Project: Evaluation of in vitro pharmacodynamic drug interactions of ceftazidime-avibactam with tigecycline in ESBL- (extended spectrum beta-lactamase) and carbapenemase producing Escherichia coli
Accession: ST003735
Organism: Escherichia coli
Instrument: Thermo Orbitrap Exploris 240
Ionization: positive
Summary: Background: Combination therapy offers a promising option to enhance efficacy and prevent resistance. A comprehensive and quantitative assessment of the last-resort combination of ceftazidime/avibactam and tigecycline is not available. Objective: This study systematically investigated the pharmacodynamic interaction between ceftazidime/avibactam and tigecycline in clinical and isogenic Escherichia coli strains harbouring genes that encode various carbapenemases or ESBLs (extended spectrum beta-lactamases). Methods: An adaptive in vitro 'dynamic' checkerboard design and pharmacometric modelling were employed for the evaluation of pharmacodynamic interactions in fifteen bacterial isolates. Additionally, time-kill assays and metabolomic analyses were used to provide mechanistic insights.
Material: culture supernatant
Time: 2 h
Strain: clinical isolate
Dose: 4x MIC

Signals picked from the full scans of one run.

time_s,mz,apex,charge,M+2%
126,709.482,3.0e6,1,-
126,165.102,1.6e6,1,-
126,326.243,8.7e5,-,-
126,608.401,8.1e5,1,-
126,86.064,6.9e5,-,-
127,574.417,6.0e6,1,7
127,166.086,5.6e6,-,-
127,345.251,3.2e6,-,-
127,185.165,2.9e6,-,-
127,86.095,2.6e6,-,-
127,231.162,9.0e5,-,-
127,87.100,7.7e5,-,-
128,213.160,6.7e6,1,-
128,228.418,9.4e5,-,-
128,247.111,8.2e5,-,-
128,623.420,7.7e5,-,-
128,342.222,1.7e6,-,-
128,170.081,1.4e6,-,-
128,212.103,1.4e6,-,-
128,707.467,1.4e6,1,-
128,269.186,7.4e5,-,-
128,346.143,7.3e5,-,-
129,135.092,1.4e6,-,-
129,714.427,7.9e5,-,-
130,419.181,2.6e6,1,-
130,211.144,2.4e6,1,-
130,622.416,2.0e6,-,-
130,277.122,1.5e6,-,-
130,342.227,1.4e6,-,-
130,342.256,8.6e5,-,-
130,309.181,6.1e5,-,-
131,72.081,4.0e6,-,-
131,392.181,3.5e6,1,-
131,343.236,2.7e6,-,-
131,364.220,1.4e6,-,-
131,380.194,1.0e6,-,-
131,85.560,6.6e5,-,-
132,102.102,1.8e6,-,-
132,231.162,1.4e6,-,-
132,231.177,1.1e6,-,-
132,279.134,1.0e6,-,-
132,233.174,7.8e5,-,-
132,123.092,7.6e5,-,-
132,365.207,6.3e5,-,-
133,120.081,3.3e6,1,-
133,456.234,2.0e6,1,-
133,306.144,1.9e6,1,-
133,183.149,1.3e6,1,-
133,369.213,8.9e5,-,-
133,677.421,6.6e5,1,-
133,705.452,6.4e5,-,-
134,289.154,5.0e6,1,-
134,657.454,4.1e6,1,-
134,408.249,2.6e6,-,-
134,570.385,2.0e6,1,-
134,592.381,2.0e6,1,44
134,712.411,1.5e6,1,-
134,374.228,1.4e6,-,-
134,620.401,7.2e5,-,-
134,120.078,6.3e5,-,-
135,669.453,4.1e6,1,-
135,649.343,2.4e6,1,-
135,130.050,1.6e6,-,-
135,271.165,1.3e6,-,-
135,253.157,1.0e6,-,-
135,280.167,8.7e5,-,-
135,557.333,8.6e5,-,-
135,468.234,8.1e5,-,-
135,780.522,7.3e5,1,-
135,303.170,7.3e5,-,-
136,215.102,1.5e6,-,-
136,219.080,1.5e6,-,-
136,410.171,1.1e6,1,-
136,673.448,6.6e5,1,-
136,171.076,6.0e5,-,-
137,482.297,1.6e6,1,-
137,768.521,1.2e6,1,-
137,289.139,1.1e6,-,-
137,279.162,8.8e5,-,-
137,339.166,8.3e5,-,-
137,602.347,6.7e5,-,-
137,515.326,6.0e5,-,-
138,70.065,4.0e6,-,-
139,224.092,9.0e5,-,-
140,300.155,1.9e6,-,-
141,120.065,2.3e6,-,-
141,229.148,9.4e5,-,-
141,353.170,6.2e5,-,-
142,166.086,5.6e6,-,-
142,601.344,2.5e6,-,-
142,514.323,1.9e6,-,-
142,378.238,1.1e6,1,-
142,403.153,1.1e6,-,-
142,449.273,1.1e6,-,-
142,377.145,1.1e6,-,-
142,229.162,7.5e5,-,-
142,505.301,6.9e6,1,-
142,139.050,3.3e6,-,-
142,754.506,1.8e6,1,-
142,251.142,1.2e6,-,-
